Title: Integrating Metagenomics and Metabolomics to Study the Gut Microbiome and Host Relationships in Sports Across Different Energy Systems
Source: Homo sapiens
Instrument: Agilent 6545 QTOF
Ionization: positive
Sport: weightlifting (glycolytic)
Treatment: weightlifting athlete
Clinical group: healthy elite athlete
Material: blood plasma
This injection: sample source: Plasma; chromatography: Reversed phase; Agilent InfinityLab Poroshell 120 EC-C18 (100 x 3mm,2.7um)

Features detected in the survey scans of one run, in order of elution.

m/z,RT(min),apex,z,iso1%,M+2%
100.076,0.65,1.5e3,-,-,-
937.207,0.65,1.5e3,-,-,-
95.049,0.65,1.3e3,-,-,-
294.134,0.67,6.8e3,-,-,-
116.071,0.67,6.4e3,-,-,-
119.049,0.67,5.9e3,-,-,-
188.079,0.67,4.9e3,-,-,-
990.127,0.67,4.3e3,1,43,-
607.161,0.67,3.7e3,1,33,-
130.050,0.67,3.7e3,-,-,-
133.091,0.67,3.7e3,-,-,-
915.227,0.67,3.7e3,1,36,23
609.147,0.67,3.5e3,-,-,-
142.049,0.67,2.9e3,-,-,-
923.218,0.67,2.8e3,-,-,-
77.039,0.67,2.4e3,-,-,-
146.045,0.67,2.2e3,-,-,-
287.054,0.67,2.2e3,-,-,-
133.101,0.67,2.2e3,-,-,-
383.964,0.67,2.1e3,-,-,-
130.086,0.67,1.6e3,-,-,-
147.076,0.67,1.5e3,-,-,-
355.012,0.67,1.5e3,-,-,-
147.045,0.67,1.5e3,-,-,-
162.089,0.67,1.4e3,-,-,-
968.144,0.69,8.5e3,1,41,22
676.054,0.69,7.2e3,1,22,15
104.071,0.69,7.2e3,-,-,-
901.237,0.69,7.0e3,1,39,-
88.039,0.69,6.2e3,-,-,-
134.045,0.69,5.8e3,-,-,-
189.087,0.69,3.5e3,-,-,-
203.103,0.69,3.2e3,-,-,-
143.082,0.69,2.7e3,-,-,-
129.066,0.69,2.6e3,-,-,-
264.989,0.69,2.1e3,-,-,-
115.070,0.69,2.0e3,-,-,-
636.105,0.69,2.0e3,1,33,-
1005.083,0.69,1.6e3,-,-,-
950.176,0.69,1.3e3,-,-,-
894.167,0.69,1.2e3,-,-,-
235.093,0.70,7.4e3,1,16,-
928.194,0.70,3.5e3,1,37,-
872.186,0.70,2.4e3,1,57,-
983.103,0.72,4.7e3,-,-,-
641.108,0.72,2.1e3,-,-,-
271.051,0.72,1.6e3,-,-,-
101.067,0.72,1.4e3,-,-,-
98.984,0.74,6.5e3,-,-,-
349.018,0.74,2.8e3,-,-,-
691.012,0.74,2.5e3,-,-,-
97.076,0.74,2.4e3,-,-,-
351.014,0.74,1.3e3,-,-,-
177.087,0.74,1.2e3,-,-,-
100.039,0.75,1.8e3,-,-,-
662.060,0.75,1.5e3,-,-,-
342.016,0.75,1.4e3,-,-,-
112.100,0.77,5.2e3,-,-,-
984.107,0.77,3.2e3,1,42,-
289.062,0.77,1.4e3,-,-,-
84.961,0.77,1.3e3,-,-,-
224.129,0.79,7.2e3,-,-,-
133.032,0.79,6.5e3,-,-,-
96.019,0.79,6.4e3,-,-,-
142.087,0.79,5.8e3,-,-,-
145.050,0.79,5.7e3,-,-,-
85.029,0.79,5.6e3,-,-,-
161.088,0.79,5.1e3,-,-,-
98.035,0.79,2.7e3,-,-,-
144.114,0.79,1.9e3,-,-,-
202.180,0.79,1.7e3,-,-,-
369.000,0.79,1.7e3,-,-,-
98.061,0.79,1.3e3,-,-,-
114.971,0.79,1.2e3,-,-,-
133.008,0.80,7.4e3,-,-,-
113.035,0.80,6.7e3,-,-,-
241.155,0.80,6.6e3,-,-,-
114.997,0.80,6.4e3,-,-,-
243.006,0.80,4.9e3,-,-,-
230.158,0.80,4.6e3,-,-,-
229.169,0.80,3.7e3,-,-,-
113.964,0.80,3.6e3,-,-,-
150.078,0.80,3.3e3,-,-,-
229.184,0.80,3.1e3,-,-,-
262.129,0.80,3.0e3,-,-,-
111.008,0.80,2.5e3,-,-,-
161.099,0.80,2.4e3,-,-,-
171.022,0.80,2.1e3,-,-,-
344.014,0.80,1.6e3,-,-,-
70.066,0.80,1.5e3,-,-,-
130.086,0.80,1.4e3,-,-,-
527.083,0.82,7.7e3,1,26,-
108.081,0.82,5.0e3,-,-,-
91.054,0.82,2.1e3,-,-,-
248.150,0.82,2.0e3,-,-,-
258.030,0.82,1.9e3,-,-,-
174.076,0.82,1.9e3,-,-,-
174.008,0.82,1.7e3,-,-,-
109.065,0.84,8.0e3,-,-,-
117.058,0.84,6.5e3,-,-,-
137.060,0.84,5.8e3,-,-,-
819.176,0.84,4.3e3,-,-,-
105.045,0.84,3.5e3,-,-,-
135.068,0.84,1.5e3,-,-,-
247.136,0.84,1.4e3,-,-,-
109.077,0.84,1.3e3,-,-,-
90.903,0.84,1.2e3,-,-,-
261.058,0.84,1.2e3,-,-,-
692.018,0.85,3.3e3,1,50,-
99.092,0.88,2.1e3,-,-,-
229.999,0.88,1.7e3,-,-,-
154.050,0.90,8.0e3,-,-,-
108.045,0.90,7.8e3,-,-,-
242.159,0.90,1.5e3,-,-,-
276.144,0.92,7.6e3,1,20,-
114.085,0.92,2.4e3,-,-,-
110.060,0.92,2.2e3,-,-,-
257.113,0.92,1.9e3,-,-,-
477.104,0.93,8.5e3,1,15,-
86.096,0.93,1.9e3,-,-,-
111.092,0.93,1.8e3,-,-,-
317.116,0.93,1.7e3,-,-,-
822.106,0.93,1.4e3,-,-,-
448.151,0.93,1.4e3,-,-,-
823.109,0.93,1.3e3,-,-,-
608.197,0.95,1.3e3,-,-,-
199.015,0.95,1.3e3,-,-,-
144.102,0.97,3.6e3,-,-,-
148.039,0.97,1.4e3,-,-,-
247.108,0.98,2.0e3,-,-,-
159.065,1.00,2.9e3,-,-,-
113.107,1.00,1.6e3,-,-,-
96.938,1.00,1.4e3,-,-,-
158.963,1.00,1.3e3,-,-,-
102.065,1.00,1.3e3,-,-,-
85.028,1.02,2.7e3,-,-,-
115.979,1.02,1.4e3,-,-,-
353.267,1.03,1.6e3,-,-,-
127.050,1.03,1.3e3,-,-,-
166.073,1.05,3.0e3,-,-,-
152.070,1.05,1.5e3,-,-,-
331.048,1.07,2.0e3,-,-,-
157.006,1.08,2.0e3,-,-,-
116.973,1.10,1.4e3,-,-,-
110.035,1.15,1.3e3,-,-,-
151.061,1.17,7.8e3,-,-,-
97.953,1.17,1.5e3,-,-,-
170.914,1.18,2.0e3,-,-,-
331.052,1.18,1.6e3,-,-,-
99.959,1.18,1.6e3,-,-,-
161.077,1.21,1.5e3,-,-,-
132.088,1.23,6.6e3,-,-,-
114.066,1.23,2.9e3,-,-,-
137.046,1.23,1.2e3,-,-,-
121.073,1.25,1.3e3,-,-,-
367.150,1.28,2.2e3,-,-,-
181.097,1.30,1.6e3,-,-,-
100.956,1.31,1.8e3,-,-,-
67.998,1.31,1.4e3,-,-,-
102.013,1.31,1.3e3,-,-,-
146.060,1.33,5.3e3,-,-,-
136.076,1.33,5.1e3,-,-,-
174.055,1.33,1.7e3,-,-,-
112.051,1.35,4.9e3,-,-,-
120.044,1.35,3.5e3,-,-,-
117.057,1.35,2.4e3,-,-,-
154.061,1.35,1.4e3,-,-,-
331.048,1.35,1.4e3,-,-,-
192.066,1.36,2.3e3,-,-,-
209.092,1.36,2.2e3,-,-,-
131.049,1.38,8.6e3,-,-,-
121.105,1.38,7.1e3,-,-,-
105.070,1.38,6.8e3,-,-,-
121.065,1.38,4.0e3,-,-,-
104.086,1.38,1.5e3,-,-,-
99.959,1.38,1.4e3,-,-,-
121.095,1.40,8.0e3,-,-,-
149.060,1.40,2.8e3,-,-,-
511.088,1.40,2.5e3,1,42,-
104.069,1.40,2.3e3,-,-,-
385.084,1.40,2.2e3,-,-,-
300.024,1.41,1.6e3,-,-,-
119.089,1.43,1.8e3,-,-,-
137.046,1.43,1.3e3,-,-,-
93.984,1.46,1.9e3,-,-,-
317.085,1.46,1.7e3,-,-,-
160.085,1.48,6.5e3,-,-,-
165.055,1.50,2.0e3,-,-,-
71.929,1.51,4.6e3,-,-,-
311.124,1.51,1.9e3,-,-,-
116.070,1.53,1.8e3,-,-,-
106.943,1.61,3.2e3,-,-,-
118.943,1.61,1.2e3,-,-,-
73.938,1.63,1.4e3,-,-,-
130.050,1.66,1.5e3,-,-,-
128.951,1.66,1.3e3,-,-,-
138.066,1.68,3.8e3,-,-,-
89.940,1.68,2.9e3,-,-,-
93.070,1.69,1.5e3,-,-,-
55.935,1.71,3.1e3,-,-,-
88.932,1.74,7.4e3,-,-,-
180.088,1.76,5.4e3,-,-,-
85.946,1.76,3.0e3,-,-,-
384.116,1.78,2.7e3,1,35,-
77.941,1.78,1.3e3,-,-,-
88.952,1.79,1.4e3,-,-,-
97.008,1.81,2.3e3,-,-,-
232.155,1.83,7.3e3,-,-,-
71.940,1.83,3.4e3,-,-,-
132.077,1.86,1.9e3,-,-,-
303.022,1.92,2.4e3,-,-,-
87.924,1.92,1.5e3,-,-,-
293.115,1.96,2.1e3,-,-,-
125.107,1.96,1.3e3,-,-,-
98.060,1.99,3.2e3,-,-,-
105.935,2.01,4.8e3,-,-,-
99.959,2.01,1.7e3,-,-,-
85.029,2.02,1.2e3,-,-,-
173.081,2.04,1.8e3,-,-,-
148.112,2.04,1.4e3,-,-,-
113.964,2.14,2.8e3,-,-,-
98.060,2.14,1.9e3,-,-,-
60.987,2.16,6.7e3,-,-,-
195.113,2.16,5.7e3,1,15,-
98.961,2.16,2.4e3,-,-,-
293.115,2.19,1.4e3,-,-,-
959.965,2.24,1.5e3,-,-,-
73.945,2.29,6.6e3,-,-,-
84.937,2.32,1.3e3,-,-,-
181.072,2.35,7.1e3,1,9,-
124.051,2.35,6.3e3,-,-,-
114.091,2.35,4.5e3,-,-,-
303.024,2.35,1.4e3,-,-,-
100.075,2.39,1.6e3,-,-,-
196.098,2.40,1.3e3,-,-,-
136.062,2.44,1.6e3,-,-,-
91.054,2.44,1.4e3,-,-,-
116.050,2.45,5.4e3,-,-,-
105.070,2.45,4.2e3,-,-,-
463.106,2.45,4.0e3,-,-,-
550.099,2.45,3.6e3,1,35,-
409.188,2.45,2.7e3,-,-,-
77.039,2.45,2.6e3,-,-,-
141.057,2.45,2.4e3,-,-,-
147.087,2.45,2.4e3,-,-,-
157.076,2.45,2.4e3,-,-,-
160.109,2.45,1.9e3,-,-,-
145.107,2.45,1.9e3,-,-,-
158.060,2.45,1.6e3,-,-,-
127.054,2.47,6.5e3,-,-,-
103.054,2.47,5.2e3,1,12,-
189.100,2.47,4.7e3,-,-,-
147.074,2.47,3.0e3,-,-,-
140.049,2.47,2.9e3,-,-,-
158.083,2.47,2.3e3,-,-,-
754.190,2.47,2.1e3,-,-,-
128.050,2.47,1.7e3,-,-,-
227.079,2.47,1.6e3,-,-,-
95.049,2.47,1.3e3,-,-,-
106.065,2.47,1.2e3,-,-,-
132.112,2.49,2.7e3,-,-,-
243.052,2.49,1.2e3,-,-,-
296.149,2.53,2.4e3,-,-,-
102.055,2.58,1.8e3,-,-,-
117.934,2.60,1.9e3,-,-,-
87.924,2.60,1.8e3,-,-,-
135.044,2.62,4.4e3,-,-,-
959.964,2.62,1.4e3,-,-,-
106.065,2.63,1.4e3,-,-,-
72.946,2.67,2.5e3,-,-,-
132.101,2.67,2.1e3,-,-,-
261.145,2.68,2.5e3,-,-,-
222.113,2.68,1.7e3,-,-,-
132.045,2.70,2.4e3,-,-,-
123.117,2.70,1.4e3,-,-,-
302.197,2.72,1.7e3,-,-,-
100.957,2.72,1.5e3,-,-,-
275.049,2.77,3.2e3,-,-,-
485.359,2.77,1.7e3,-,-,-
157.044,2.77,1.2e3,-,-,-
924.015,2.78,4.2e3,-,-,-
102.091,2.78,3.4e3,-,-,-
118.943,2.80,1.7e3,-,-,-
244.154,2.85,2.0e3,-,-,-
134.060,2.90,4.6e3,-,-,-
121.072,2.90,1.7e3,-,-,-
132.045,2.91,2.3e3,-,-,-
133.052,2.91,2.3e3,-,-,-
247.145,2.95,8.1e3,1,23,-
143.073,2.95,5.4e3,-,-,-
170.060,2.95,4.9e3,-,-,-
117.058,2.95,2.4e3,-,-,-
160.074,2.95,2.3e3,-,-,-
117.070,2.95,1.4e3,-,-,-
142.065,2.96,2.5e3,-,-,-
115.055,2.96,1.9e3,-,-,-
99.958,2.96,1.4e3,-,-,-
72.946,3.00,2.7e3,-,-,-
197.128,3.01,5.8e3,-,-,-
120.082,3.03,2.0e3,-,-,-
246.171,3.11,6.5e3,-,-,-
128.951,3.15,2.2e3,-,-,-
138.066,3.16,6.7e3,-,-,-
116.974,3.20,1.3e3,-,-,-
193.139,3.21,1.4e3,-,-,-
160.074,3.21,1.2e3,-,-,-
77.039,3.23,6.8e3,-,-,-
187.096,3.23,2.3e3,-,-,-
105.044,3.23,1.7e3,-,-,-
102.091,3.26,4.0e3,-,-,-
106.992,3.26,3.8e3,-,-,-
302.196,3.26,1.6e3,-,-,-
145.050,3.26,1.5e3,-,-,-
293.191,3.26,1.2e3,-,-,-
202.108,3.28,3.6e3,-,-,-
123.117,3.28,2.2e3,-,-,-
77.941,3.29,1.4e3,-,-,-
287.101,3.33,8.0e3,-,-,-
303.074,3.33,3.3e3,-,-,-
147.077,3.33,2.4e3,-,-,-
90.948,3.34,8.5e3,-,-,-
136.076,3.34,2.2e3,-,-,-
265.119,3.34,1.9e3,-,-,-
102.056,3.34,1.4e3,-,-,-
84.045,3.34,1.2e3,-,-,-
174.186,3.44,2.0e3,-,-,-
340.260,3.44,1.4e3,-,-,-
347.016,3.51,1.3e3,-,-,-
599.390,3.59,1.8e3,1,37,-
388.254,3.64,1.6e3,-,-,-
371.228,3.66,2.6e3,-,-,-
280.155,3.67,6.9e3,-,-,-
685.390,3.69,1.7e3,1,32,-
93.984,3.71,2.3e3,-,-,-
102.013,3.77,1.3e3,-,-,-
75.973,3.79,1.3e3,-,-,-
599.390,3.81,2.6e3,1,41,-
128.951,3.84,1.5e3,-,-,-
432.280,3.90,4.1e3,1,23,-
415.254,3.90,2.6e3,-,-,-
173.107,3.90,2.3e3,-,-,-
99.959,3.90,1.5e3,-,-,-
211.144,3.92,5.0e3,-,-,-
212.118,3.92,3.8e3,-,-,-
118.098,3.92,1.3e3,-,-,-
212.120,3.94,2.1e3,-,-,-
102.056,3.94,1.3e3,-,-,-
70.942,4.04,2.4e3,-,-,-
67.999,4.07,1.4e3,-,-,-
130.065,4.09,1.4e3,-,-,-
459.281,4.12,1.8e3,-,-,-
476.307,4.14,6.4e3,-,-,-
117.935,4.15,1.7e3,-,-,-
211.144,4.17,1.8e3,-,-,-
699.407,4.20,4.7e3,1,45,16
202.108,4.20,1.5e3,-,-,-
222.032,4.27,1.7e3,-,-,-
347.016,4.27,1.4e3,-,-,-
97.953,4.28,1.4e3,-,-,-
503.306,4.32,2.3e3,-,-,-
416.249,4.32,1.3e3,-,-,-
520.333,4.33,7.1e3,1,26,-
96.938,4.33,1.5e3,-,-,-
99.967,4.38,1.5e3,-,-,-
87.924,4.38,1.4e3,-,-,-
534.309,4.40,1.4e3,-,-,-
88.952,4.42,1.4e3,-,-,-
959.964,4.43,1.3e3,-,-,-
120.081,4.47,1.5e3,-,-,-
564.359,4.50,7.0e3,1,27,-
179.143,4.50,1.3e3,-,-,-
109.101,4.52,7.4e3,-,-,-
460.276,4.56,1.7e3,-,-,-
99.958,4.58,1.7e3,-,-,-
204.106,4.60,1.2e3,-,-,-
130.065,4.61,5.1e3,-,-,-
118.065,4.61,1.5e3,-,-,-
160.075,4.61,1.3e3,-,-,-
72.946,4.63,2.3e3,-,-,-
93.984,4.63,2.1e3,-,-,-
608.386,4.66,4.9e3,-,-,-
566.428,4.68,8.5e3,1,33,-
352.166,4.70,1.3e3,-,-,-
239.091,4.71,4.4e3,-,-,-
179.070,4.71,3.2e3,-,-,-
304.212,4.73,3.0e3,-,-,-
118.943,4.75,1.3e3,-,-,-
504.302,4.76,3.3e3,-,-,-
430.244,4.76,1.4e3,-,-,-
132.080,4.80,1.5e3,-,-,-
652.411,4.81,2.3e3,-,-,-
149.045,4.81,1.8e3,-,-,-
151.024,4.81,1.5e3,-,-,-
87.924,4.89,1.4e3,-,-,-
400.218,4.89,1.3e3,-,-,-
93.984,4.91,1.8e3,-,-,-
317.056,4.91,1.2e3,-,-,-
548.329,4.94,4.0e3,-,-,-
117.935,4.99,1.2e3,-,-,-
679.513,5.01,4.6e3,1,52,-
